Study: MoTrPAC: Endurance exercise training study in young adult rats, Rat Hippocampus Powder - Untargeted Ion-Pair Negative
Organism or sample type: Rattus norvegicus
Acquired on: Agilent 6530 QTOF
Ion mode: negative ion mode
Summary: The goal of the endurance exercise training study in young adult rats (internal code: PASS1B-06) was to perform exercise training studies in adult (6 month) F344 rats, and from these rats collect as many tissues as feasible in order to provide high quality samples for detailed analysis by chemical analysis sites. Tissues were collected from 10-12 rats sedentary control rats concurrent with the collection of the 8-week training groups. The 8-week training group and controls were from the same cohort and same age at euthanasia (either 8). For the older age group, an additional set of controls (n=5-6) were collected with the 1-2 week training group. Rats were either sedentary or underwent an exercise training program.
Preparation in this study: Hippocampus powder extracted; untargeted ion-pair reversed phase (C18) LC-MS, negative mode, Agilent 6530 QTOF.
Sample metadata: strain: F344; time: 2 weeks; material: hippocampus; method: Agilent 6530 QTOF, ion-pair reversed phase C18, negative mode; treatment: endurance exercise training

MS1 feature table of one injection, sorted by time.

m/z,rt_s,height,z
682.252,144,1.3e3,-
637.235,144,1.3e3,-
382.980,144,1.2e3,-
625.201,145,5.1e3,1
430.077,145,4.4e3,1
631.220,145,3.7e3,1
117.929,145,3.4e3,-
572.099,145,2.7e3,-
110.026,145,2.7e3,-
662.188,145,2.5e3,-
647.181,145,2.5e3,-
99.926,145,2.4e3,-
617.112,145,2.0e3,-
649.193,145,1.9e3,-
699.116,145,1.9e3,1
200.057,145,1.8e3,-
701.094,145,1.7e3,1
543.124,145,1.7e3,-
784.295,145,1.6e3,-
713.222,145,1.5e3,-
510.113,145,1.3e3,-
472.125,146,3.8e3,1
490.097,146,2.9e3,-
543.052,146,2.1e3,-
470.056,146,2.1e3,-
707.203,146,1.7e3,-
412.113,146,1.6e3,-
500.126,146,1.6e3,-
528.067,146,1.5e3,-
594.085,146,1.4e3,-
100.933,146,1.4e3,-
729.180,146,1.4e3,-
379.174,146,1.4e3,-
118.929,146,1.3e3,-
852.192,146,1.2e3,-
478.142,147,6.4e3,1
554.128,147,4.3e3,-
130.944,147,4.2e3,-
512.080,147,3.5e3,1
540.044,147,2.3e3,-
132.924,147,2.3e3,-
591.117,147,2.1e3,-
560.147,147,2.0e3,-
407.068,147,2.0e3,-
492.097,147,1.3e3,-
472.054,147,1.2e3,-
509.114,148,3.5e3,-
134.048,148,2.5e3,-
494.109,148,2.3e3,-
588.066,148,2.0e3,-
536.058,148,1.8e3,-
342.989,148,1.7e3,-
545.042,148,1.4e3,-
523.055,148,1.3e3,-
468.054,148,1.2e3,-
359.003,149,6.4e3,-
325.065,149,5.0e3,-
441.007,149,4.2e3,-
401.052,149,3.7e3,-
360.999,149,3.6e3,1
576.110,149,3.2e3,-
534.081,149,2.8e3,-
446.065,149,1.6e3,-
443.003,149,1.4e3,-
616.077,149,1.3e3,-
347.047,150,1.7e3,-
451.983,150,1.5e3,-
464.037,150,1.5e3,-
416.018,150,1.3e3,-
429.051,150,1.3e3,-
610.061,150,1.2e3,-
423.034,151,3.1e3,-
505.036,151,3.0e3,-
523.007,151,2.1e3,-
516.992,151,1.7e3,-
658.112,151,1.4e3,-
570.053,151,1.3e3,-
458.100,151,1.3e3,-
628.044,152,1.8e3,-
540.969,152,1.2e3,-
620.991,153,1.4e3,-
299.006,154,1.7e3,-
234.976,155,1.8e3,-
498.983,155,1.6e3,-
217.855,155,1.3e3,-
474.969,157,2.1e3,-
482.984,157,1.4e3,-
720.971,157,1.2e3,-
463.012,158,2.8e3,-
480.985,158,2.8e3,-
381.009,158,2.2e3,-
558.966,158,1.9e3,-
545.015,158,1.6e3,-
714.956,158,1.4e3,-
658.935,158,1.3e3,-
736.922,158,1.2e3,-
217.004,159,3.4e3,-
505.001,159,1.8e3,-
576.939,159,1.5e3,-
640.969,159,1.4e3,-
756.941,159,1.3e3,-
738.949,159,1.2e3,-
638.971,160,2.4e3,-
538.997,160,2.3e3,-
456.995,160,2.1e3,-
374.992,160,2.0e3,-
574.948,160,1.8e3,-
398.982,160,1.6e3,-
422.997,160,1.6e3,-
562.987,160,1.6e3,-
614.925,160,1.5e3,-
476.968,160,1.3e3,-
556.970,161,3.1e3,-
516.955,161,2.2e3,-
392.965,161,1.4e3,-
616.921,162,1.5e3,-
580.984,162,1.4e3,-
514.955,163,1.3e3,-
216.854,166,3.3e3,-
532.922,169,1.2e3,-
129.061,181,1.2e3,-
1041.041,183,3.0e3,-
805.985,183,1.2e3,-
1051.946,184,4.4e3,1
1079.941,184,3.4e3,1
966.000,184,2.3e3,-
1035.937,184,1.6e3,-
480.984,192,1.5e3,-
398.982,193,1.3e3,-
422.997,194,1.3e3,-
598.958,195,1.7e3,-
638.971,195,1.3e3,-
576.939,196,1.5e3,-
516.954,200,1.8e3,-
118.925,202,1.5e3,-
102.976,203,1.6e3,-
574.948,204,1.3e3,-
158.939,207,6.0e3,-
498.981,208,1.5e3,-
370.999,215,1.3e3,-
700.046,216,1.2e3,-
227.961,218,4.8e3,1
267.074,219,1.6e3,-
478.100,222,1.9e3,-
128.035,223,5.5e3,-
216.962,223,2.3e3,-
181.976,223,2.1e3,-
415.129,223,1.4e3,-
100.934,224,3.9e3,-
98.025,224,1.9e3,-
293.100,224,1.5e3,-
349.019,225,2.2e3,-
165.960,225,1.5e3,-
1067.047,225,1.5e3,1
133.924,225,1.3e3,-
201.981,226,5.9e3,1
246.973,226,3.9e3,-
99.926,228,6.3e3,-
366.999,229,4.2e3,1
315.081,232,5.5e3,1
515.045,232,1.9e3,-
243.977,232,1.9e3,-
436.107,232,1.6e3,-
678.063,232,1.5e3,-
353.028,234,2.3e3,1
346.011,235,1.9e3,-
337.063,235,1.8e3,-
500.082,236,1.4e3,-
740.001,237,1.4e3,1
722.027,237,1.3e3,-
534.018,237,1.3e3,-
700.045,238,1.7e3,1
891.059,238,1.5e3,-
522.063,238,1.4e3,-
707.062,239,1.4e3,-
537.028,239,1.4e3,-
718.019,239,1.3e3,-
516.047,240,1.6e3,-
538.032,240,1.5e3,-
1079.942,242,1.6e3,-
449.152,244,1.2e3,-
1051.947,245,1.2e3,-
199.851,246,1.7e3,-
474.970,246,1.3e3,-
1037.932,247,2.9e3,1
117.929,247,1.3e3,-
480.984,247,1.2e3,-
158.939,248,6.5e3,1
217.003,248,2.1e3,-
216.854,248,1.8e3,-
102.976,249,1.7e3,-
287.049,253,1.2e3,-
415.122,254,2.2e3,-
698.214,254,1.2e3,1
320.988,255,2.8e3,1
133.924,255,1.3e3,-
113.927,256,1.5e3,-
622.002,257,1.9e3,1
601.070,257,1.8e3,1
442.069,257,1.5e3,-
